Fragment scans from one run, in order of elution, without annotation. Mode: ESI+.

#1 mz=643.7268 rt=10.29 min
117.083	3
175.122	2
186.113	2
197.102	2
220.986	2
313.172	2
331.185	2
344.193	2
371.207	2
373.202	2
376.216	2
389.221	3
402.233	2
409.239	3
410.733	2
431.251	2
433.248	2
447.262	3
489.783	2
563.334	2
579.325	1
607.361	2
621.370	3
642.119	2
643.725	100

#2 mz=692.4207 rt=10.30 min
99.071	2
108.079	3
117.084	3
137.096	3
175.119	3
190.893	4
331.191	2
359.198	3
366.198	2
371.211	2
389.220	3
395.725	3
402.230	2
425.240	2
429.252	2
447.270	5
453.268	3
467.275	2
482.288	2
504.286	2
505.307	3
535.308	2
563.336	2
607.358	2
643.728	6
644.058	3
680.419	2
692.420	100

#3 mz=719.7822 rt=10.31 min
117.081	30
317.171	30
319.148	35
331.190	26
342.200	25
374.202	44
380.219	31
381.212	31
389.228	64
403.220	35
432.244	40
438.255	34
447.262	29
461.260	36
490.276	38
490.781	28
496.295	28
505.302	46
519.297	32
519.804	36
583.353	26
621.372	36
667.378	33
679.411	27
716.090	46
716.428	28
716.758	100
717.099	37

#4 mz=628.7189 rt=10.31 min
87.039	3
99.078	3
108.076	6
115.067	4
117.084	4
178.104	4
291.206	3
351.208	4
371.216	4
380.216	4
380.717	3
389.226	4
390.223	3
409.230	7
433.251	3
447.262	6
467.774	4
496.289	5
505.301	6
563.336	3
609.350	3
622.840	3
623.377	3
624.429	3
628.718	100

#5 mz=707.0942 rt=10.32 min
89.053	1
115.065	1
117.083	1
175.119	1
186.113	1
233.160	1
313.179	1
331.185	1
352.193	1
371.213	2
389.220	1
409.241	2
439.246	1
447.260	2
467.273	1
468.264	1
489.280	1
496.795	1
526.813	1
540.322	1
563.333	1
565.320	1
584.334	1
621.375	1
667.394	1
681.388	1
707.094	100

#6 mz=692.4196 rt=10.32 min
115.066	2
117.082	5
137.095	1
165.090	1
175.121	2
190.890	2
215.146	1
375.212	1
388.222	2
395.214	1
405.218	2
409.242	2
433.247	1
437.247	1
446.262	2
447.258	3
449.243	1
467.272	2
482.283	2
503.280	2
505.305	1
533.310	1
564.354	1
644.061	2
651.380	1
675.135	2
679.413	2
692.418	100

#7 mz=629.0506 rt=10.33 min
115.067	2
215.129	2
233.154	2
331.190	2
371.220	2
380.718	2
389.226	4
409.237	4
433.245	2
438.255	3
447.261	2
467.280	2
505.299	3
525.315	2
526.309	2
563.340	3
609.714	2
621.375	3
629.049	100

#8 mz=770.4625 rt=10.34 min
133.077	3
157.109	2
313.177	2
330.165	2
381.203	4
389.219	4
439.252	2
475.264	3
482.275	2
483.262	2
489.275	2
490.267	3
505.302	4
519.287	2
540.309	3
562.825	2
569.336	3
606.344	2
623.354	2
649.382	3
653.361	3
700.930	2
721.417	4
721.759	6
722.098	5
764.738	2
765.519	2
770.462	100

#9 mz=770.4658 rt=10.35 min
87.037	3
151.073	3
157.112	3
233.159	3
327.208	2
363.174	4
371.212	3
373.216	2
373.714	3
418.737	3
489.007	2
491.291	3
503.287	2
505.308	4
535.314	4
563.837	2
593.368	2
607.351	2
665.407	3
692.422	6
716.079	4
716.769	3
721.776	3
722.093	5
722.113	3
722.451	3
753.444	4
770.466	100

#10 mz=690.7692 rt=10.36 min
117.083	75
175.122	89
331.189	66
347.185	44
351.199	44
359.199	50
388.213	47
389.226	86
405.225	65
417.233	59
433.245	71
446.253	100
447.265	51
448.266	52
460.272	56
475.280	56
504.294	83
505.303	62
506.298	45
521.297	54
525.314	47
533.308	78
579.339	47
621.387	47
637.376	62
643.396	73
679.413	60
687.752	63

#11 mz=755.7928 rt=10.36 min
117.087	3
147.090	3
381.221	3
402.226	3
403.235	2
410.224	3
417.246	3
419.232	2
424.254	3
482.276	3
511.300	2
511.797	3
521.300	2
555.825	3
573.170	2
579.356	2
629.367	3
651.112	2
681.403	2
692.080	3
692.427	4
706.783	4
707.097	5
707.444	5
722.977	2
752.283	3
755.790	100

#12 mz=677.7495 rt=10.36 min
115.067	2
117.083	3
157.114	2
175.118	2
313.175	2
351.199	3
362.193	2
366.204	3
380.224	2
389.231	2
405.223	2
424.241	2
447.262	3
453.264	3
477.272	2
482.776	3
540.320	3
569.326	4
598.373	4
621.384	2
628.718	2
629.049	3
629.381	4
674.887	3
675.149	4
675.406	4
676.171	2
677.749	100

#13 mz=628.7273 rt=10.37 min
117.084	1
175.124	2
313.178	2
331.187	2
351.209	1
380.224	2
380.727	1
389.230	3
400.239	1
409.244	3
409.748	2
438.268	2
438.764	1
447.270	4
448.272	1
467.284	2
496.801	1
505.312	5
506.311	1
525.328	2
525.826	1
563.347	3
603.371	1
604.491	1
621.385	4
628.727	100

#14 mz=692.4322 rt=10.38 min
175.124	1
186.114	1
313.186	1
347.186	1
359.205	2
387.219	1
388.222	1
389.232	2
408.238	1
409.748	1
417.239	1
446.260	1
446.764	1
447.268	2
453.277	1
463.264	1
467.280	1
467.785	1
475.281	2
504.302	1
562.336	2
563.349	1
591.368	1
621.383	2
637.389	1
644.074	1
679.424	1
692.432	100

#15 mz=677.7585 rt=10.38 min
117.084	2
328.185	2
366.207	3
380.217	2
389.229	2
395.225	2
408.739	1
410.256	1
419.234	1
424.749	2
445.252	1
447.273	3
453.261	2
467.786	2
477.280	2
482.286	2
482.793	2
489.811	1
511.808	1
525.320	2
563.360	4
593.358	2
621.393	2
628.720	1
629.057	2
629.395	3
675.156	2
677.757	100

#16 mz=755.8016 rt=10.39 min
87.038	2
117.085	2
175.126	2
257.119	2
344.195	2
352.201	2
381.217	2
389.238	2
396.715	2
417.246	2
419.239	2
421.222	2
424.253	2
446.269	2
467.269	2
467.795	2
468.265	2
496.295	2
505.299	2
678.093	2
692.092	2
692.435	3
706.779	2
707.102	5
707.443	2
712.189	2
736.445	3
755.803	100

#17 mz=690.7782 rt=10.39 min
117.084	42
157.113	44
191.121	54
330.183	53
380.223	57
388.220	49
389.229	78
405.225	57
409.245	83
417.244	66
438.267	49
447.266	100
467.284	76
475.282	78
482.303	41
496.306	57
505.311	72
533.316	53
547.319	42
562.338	53
579.337	45
621.383	78
637.382	42
643.722	43

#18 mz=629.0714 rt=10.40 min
115.072	1
117.086	2
331.195	2
380.234	2
389.239	2
390.239	1
409.249	2
409.756	1
438.271	1
438.773	1
447.276	2
448.280	1
467.288	2
496.315	1
505.317	2
506.314	1
563.355	2
583.373	1
621.392	2
629.071	100

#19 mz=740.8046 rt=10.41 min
133.084	6
172.104	3
271.143	4
359.211	4
374.224	4
388.237	4
393.228	3
408.246	3
424.249	4
431.259	4
432.751	4
433.264	3
439.256	3
453.267	4
453.778	4
482.285	4
504.311	3
511.820	3
637.387	5
651.399	4
679.431	4
692.101	3
692.445	7
692.786	5
693.113	3
697.438	3
700.418	3
740.804	100

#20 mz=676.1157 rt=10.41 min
108.080	69
115.074	47
117.086	54
175.130	60
337.208	48
342.211	43
351.206	47
389.236	67
395.247	54
409.749	47
419.247	65
424.255	64
424.756	47
431.253	45
447.278	96
453.271	53
458.282	42
467.292	49
477.285	84
482.295	48
505.316	100
563.352	55
621.398	71
628.742	62
629.070	79
629.412	55

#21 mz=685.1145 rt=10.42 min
117.087	31
157.101	34
157.117	36
175.124	42
233.170	42
360.208	34
379.229	28
380.231	48
388.227	37
389.236	42
400.252	32
405.234	34
409.255	29
438.271	51
447.281	44
463.271	33
475.283	54
475.792	27
482.292	44
503.302	29
504.314	37
505.317	35
554.351	28
621.383	35
628.741	48
629.065	100
643.732	28
683.408	34

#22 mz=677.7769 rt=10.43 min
331.203	2
342.711	1
361.217	1
371.229	1
389.242	1
395.245	2
402.240	2
409.260	1
419.249	1
424.259	2
438.279	1
447.284	2
453.282	2
460.279	1
482.303	1
505.325	2
535.342	1
563.368	1
564.362	1
621.411	1
622.410	2
651.411	1
675.445	2
677.777	100

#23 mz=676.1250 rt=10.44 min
117.087	65
186.119	93
331.199	45
361.214	66
389.242	100
402.246	50
424.260	87
438.274	72
438.777	56
447.280	44
453.283	87
467.296	59
477.296	63
482.296	48
505.326	59
511.323	71
525.334	48
535.328	46
540.338	61
555.354	59
563.364	57
593.377	50
628.748	80
629.079	64
629.407	51
665.426	64

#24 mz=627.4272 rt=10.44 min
117.088	32
175.129	39
233.168	31
313.692	30
331.199	36
371.228	34
380.229	41
389.242	78
409.255	41
438.766	47
447.279	100
467.294	63
467.799	45
496.315	58
496.825	37
503.305	35
545.362	41
548.326	35
563.360	52
564.369	49
621.401	86

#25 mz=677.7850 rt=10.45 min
117.088	2
175.132	1
313.200	1
331.207	1
361.215	1
366.232	1
389.243	2
402.253	1
419.257	1
424.265	1
438.286	1
447.292	2
453.291	1
453.790	1
482.307	2
496.330	1
496.820	1
505.333	1
511.330	1
525.343	1
563.369	2
621.409	1
629.079	1
651.415	1
652.438	1
674.723	1
674.922	1
677.786	100

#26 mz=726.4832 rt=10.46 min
201.126	2
235.153	2
328.216	2
337.214	3
347.198	2
366.215	2
375.233	2
391.226	2
395.264	2
395.758	2
417.759	2
424.271	2
437.276	2
439.781	2
447.266	2
496.316	2
505.326	2
507.304	3
527.329	2
540.342	2
563.375	3
593.394	2
665.438	2
677.452	4
677.789	10
678.128	2
723.471	4
726.481	100

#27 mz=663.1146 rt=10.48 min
117.091	2
157.104	1
158.966	2
186.127	1
219.157	1
313.193	1
380.247	3
389.251	2
393.258	1
402.257	2
409.271	3
431.276	2
431.778	1
433.272	3
438.794	2
447.288	2
448.293	1
460.297	2
467.309	1
489.312	3
491.323	2
505.336	2
563.373	2
607.401	1
608.398	1
621.422	2
661.451	1
663.114	100

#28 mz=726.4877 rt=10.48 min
99.080	2
117.087	2
143.088	2
175.135	2
266.179	1
313.199	2
351.216	2
373.238	3
389.252	2
395.252	1
410.256	1
438.285	2
447.294	3
453.783	2
489.303	2
496.312	2
497.328	2
525.353	1
533.847	1
621.419	1
677.797	1
678.121	2
678.446	2
679.457	1
689.939	2
724.206	1
724.734	2
726.487	100

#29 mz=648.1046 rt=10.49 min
115.078	5
117.091	4
157.098	3
175.032	4
175.133	5
186.128	3
273.192	3
327.230	3
331.208	3
351.219	3
371.242	4
380.244	5
389.252	6
409.264	4
438.786	3
447.292	7
467.307	3
496.327	3
496.820	3
505.337	4
545.373	3
563.374	3
583.897	3
621.416	4
629.080	4
644.427	3
648.103	100

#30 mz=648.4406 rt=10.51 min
117.092	2
157.121	3
175.134	3
313.196	5
329.203	2
331.203	2
345.191	2
380.239	2
389.249	3
390.256	2
409.266	5
438.291	4
438.792	3
439.286	2
447.292	5
467.310	4
467.815	2
468.309	2
496.323	4
503.318	2
505.335	3
563.375	3
564.386	2
621.416	3
622.415	3
645.105	2
645.658	4
648.440	100

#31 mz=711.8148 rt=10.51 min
117.089	2
145.088	2
175.133	2
375.241	2
389.247	2
402.256	2
417.272	3
417.768	2
429.280	2
438.281	3
446.279	3
467.309	2
475.312	2
504.324	2
505.337	3
521.337	3
525.351	2
540.357	2
562.370	2
621.422	2
662.782	3
663.116	2
663.453	3
663.682	2
667.434	2
667.936	2
707.473	2
711.815	100

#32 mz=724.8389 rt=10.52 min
115.075	77
117.091	79
233.177	62
342.216	62
352.215	77
387.229	68
389.250	77
391.233	74
409.267	70
429.280	61
439.276	70
447.294	64
449.276	100
468.300	98
468.806	85
475.308	66
497.311	86
505.337	92
526.339	67
584.384	56
621.418	84
662.451	57
677.460	60
678.112	59
679.458	64
709.470	57
721.146	85
721.478	67

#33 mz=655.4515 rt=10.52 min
117.090	55
157.105	37
255.153	40
313.197	57
335.214	39
344.219	42
351.222	38
351.722	43
371.756	38
373.245	64
375.235	38
402.259	57
409.264	100
431.278	66
431.780	56
433.277	89
438.790	42
447.291	78
460.298	73
467.300	57
489.321	64
491.313	66
496.321	58
505.344	41
518.338	48
525.355	53
563.375	38
607.395	48

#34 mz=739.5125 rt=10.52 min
108.083	57
117.089	64
186.120	59
342.226	57
345.714	51
374.234	76
381.233	52
389.246	70
403.249	94
432.267	51
433.275	52
435.254	87
447.292	51
448.296	53
490.309	100
490.806	53
551.354	62
563.370	74
612.406	63
621.413	67
662.782	82
696.804	71
735.476	54
735.823	53
736.157	62
737.233	83
737.490	55
737.989	54

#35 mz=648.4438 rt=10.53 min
117.091	3
157.102	1
162.999	2
175.131	3
331.208	2
371.243	2
380.245	2
380.745	3
389.252	6
409.267	3
409.769	2
438.287	4
438.794	2
447.296	6
496.332	2
505.336	3
506.336	2
525.862	2
554.382	2
563.376	4
613.411	1
621.422	3
645.676	3
645.926	2
648.443	100

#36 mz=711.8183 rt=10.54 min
101.097	1
117.091	2
301.191	1
330.203	1
337.222	1
359.225	2
380.241	1
388.246	2
389.255	2
409.265	1
438.285	2
445.269	2
446.289	1
475.319	1
487.329	1
504.331	2
505.343	1
518.340	1
563.375	2
579.373	1
621.419	2
637.411	1
662.775	3
663.438	1
667.677	1
679.456	1
709.603	1
711.818	100

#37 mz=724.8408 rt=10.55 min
175.134	61
351.224	64
351.735	50
352.211	63
380.245	53
389.250	94
409.270	77
447.294	60
467.310	100
468.304	79
505.337	71
525.350	64
526.344	51
526.841	49
555.352	86
563.379	55
584.381	54
607.400	59
621.417	87
677.452	56
679.464	80
721.484	67
721.820	59

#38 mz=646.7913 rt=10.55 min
233.172	33
313.199	39
331.211	36
380.247	48
380.748	39
389.250	100
409.269	59
409.769	45
438.292	89
447.294	74
448.304	31
467.311	42
467.811	51
495.327	31
496.330	35
505.333	73
525.347	34
541.351	31
554.876	32
563.376	76
564.370	58
583.404	35
621.420	73
622.423	32

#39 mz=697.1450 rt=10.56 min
99.079	3
108.084	3
117.089	3
158.964	3
313.200	3
337.208	3
351.228	3
365.225	3
366.724	3
380.248	3
409.770	3
424.280	3
438.786	3
447.297	5
453.793	3
482.315	3
491.320	4
496.331	3
511.842	3
541.381	2
552.671	3
563.372	3
593.387	4
598.400	3
648.445	3
648.775	6
677.801	3
697.144	100

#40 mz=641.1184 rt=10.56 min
117.091	47
186.121	40
233.179	40
313.198	44
322.207	39
342.224	53
351.229	56
371.242	40
380.253	64
389.256	84
409.266	80
409.771	75
410.275	36
429.281	65
438.293	100
447.295	96
448.294	35
467.313	89
467.815	33
496.333	89
496.834	64
505.339	57
525.354	30
525.854	39
545.372	35
563.384	65
612.920	31
621.420	52

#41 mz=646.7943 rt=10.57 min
117.091	38
157.123	28
175.131	35
331.210	40
351.230	38
371.245	32
380.250	37
380.750	40
389.251	93
409.268	71
409.774	31
438.291	56
447.296	100
448.303	31
467.310	56
496.337	28
496.837	36
505.337	43
524.356	28
525.854	29
563.376	60
564.383	31
583.903	31
621.424	74

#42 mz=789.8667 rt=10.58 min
151.084	4
194.117	4
202.793	5
234.222	4
296.700	4
360.710	4
377.214	4
388.246	6
407.223	4
409.112	4
409.269	6
425.266	4
447.294	6
482.317	4
525.336	6
534.342	4
613.391	4
666.453	5
676.309	5
679.475	5
711.471	5
712.489	4
740.835	5
741.499	8
743.490	5
748.264	4
758.805	4
789.868	100

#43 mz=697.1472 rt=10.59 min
99.082	1
115.077	1
255.159	1
361.224	1
380.252	2
389.251	2
409.273	4
419.270	2
424.279	2
424.775	2
429.285	2
447.299	3
453.296	2
453.801	2
460.299	2
467.313	2
477.309	2
482.324	1
505.341	2
535.352	2
540.371	1
563.380	2
569.387	1
648.117	1
648.444	2
648.776	3
652.441	1
697.148	100

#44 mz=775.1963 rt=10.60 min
87.045	2
101.098	3
158.970	3
321.205	3
345.712	5
374.242	3
396.245	4
425.262	3
453.788	2
454.277	3
454.773	2
504.342	2
513.324	3
540.350	3
541.350	3
541.854	3
556.870	3
673.136	3
696.825	3
697.145	4
709.471	3
720.824	3
726.163	3
726.500	6
726.837	4
769.544	3
772.013	3
775.196	100

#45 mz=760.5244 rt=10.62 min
157.126	3
166.131	2
219.146	3
305.885	3
345.215	4
351.222	3
381.324	2
403.258	4
424.276	3
432.279	3
432.774	3
460.313	4
460.807	3
482.817	3
497.347	4
547.361	3
561.373	3
563.390	3
591.387	3
608.429	3
696.821	5
711.490	6
711.829	16
712.161	9
726.482	3
758.041	3
758.651	3
760.525	100

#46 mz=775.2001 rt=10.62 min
233.179	2
342.233	3
387.240	4
397.252	3
409.278	3
421.246	3
431.286	3
446.292	3
465.264	3
467.333	3
483.317	2
490.819	3
505.342	2
526.352	2
554.373	2
605.422	2
657.435	2
682.466	2
721.172	3
721.700	2
725.487	2
726.510	4
726.834	4
728.477	3
738.511	2
773.438	2
773.514	3
775.200	100

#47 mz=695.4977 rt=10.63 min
87.045	28
117.093	56
147.103	28
366.231	43
389.256	51
424.281	33
424.787	34
431.281	30
433.286	34
447.296	46
453.301	39
477.313	29
482.814	29
489.324	30
505.344	38
511.844	36
535.352	34
563.386	32
621.423	62
622.429	27
648.117	100
648.450	90
648.788	30
679.469	47
693.209	56
693.250	32
693.465	33

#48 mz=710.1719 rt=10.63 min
99.079	52
133.088	65
165.104	54
186.125	55
191.127	69
331.215	52
343.226	48
351.232	48
380.253	71
388.243	50
389.263	53
405.252	61
417.270	61
429.294	54
438.287	98
447.304	74
448.298	51
467.322	59
475.313	89
505.342	100
533.859	68
562.378	52
563.385	76
621.425	52
637.417	61
663.128	58
706.819	71
707.160	71

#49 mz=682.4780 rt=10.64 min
117.092	2
157.105	2
157.123	2
313.202	2
371.248	2
373.247	2
389.254	2
402.268	2
409.283	2
431.787	2
433.297	2
434.292	2
447.299	3
489.330	2
489.840	2
491.319	2
501.315	2
518.349	2
551.384	2
608.404	2
662.801	2
663.137	3
668.004	2
679.185	2
679.471	5
679.962	3
682.477	100

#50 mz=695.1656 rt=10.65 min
175.134	34
233.180	34
361.230	48
371.248	43
389.255	67
409.273	41
419.270	48
424.283	31
424.775	32
433.287	31
438.292	39
447.303	47
460.301	34
467.328	36
467.823	32
482.322	35
496.341	34
505.347	48
535.362	41
540.362	44
563.388	39
621.424	60
648.120	69
648.450	100
692.486	34
692.966	51
693.221	91
693.474	61

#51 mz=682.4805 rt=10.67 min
99.083	1
117.093	1
313.210	1
335.226	1
351.235	2
373.247	3
375.241	3
380.259	1
389.258	1
409.274	1
430.292	2
431.291	2
431.800	2
433.286	2
447.306	3
460.308	2
467.325	1
489.343	2
505.342	2
518.355	2
518.852	1
603.434	1
607.416	2
621.441	2
665.456	2
666.454	1
679.474	2
682.478	100

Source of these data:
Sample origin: Mus musculus
MS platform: maXis
Study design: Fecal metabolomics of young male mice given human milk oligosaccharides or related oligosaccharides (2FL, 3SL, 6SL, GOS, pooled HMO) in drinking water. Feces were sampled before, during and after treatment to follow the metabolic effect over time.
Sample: time: day of treatment: d3; method: C18 reverse phase, positive ESI LC-MS/MS; treatment stage: Treatment; treatment: HMO in drinking water; material: feces
MassIVE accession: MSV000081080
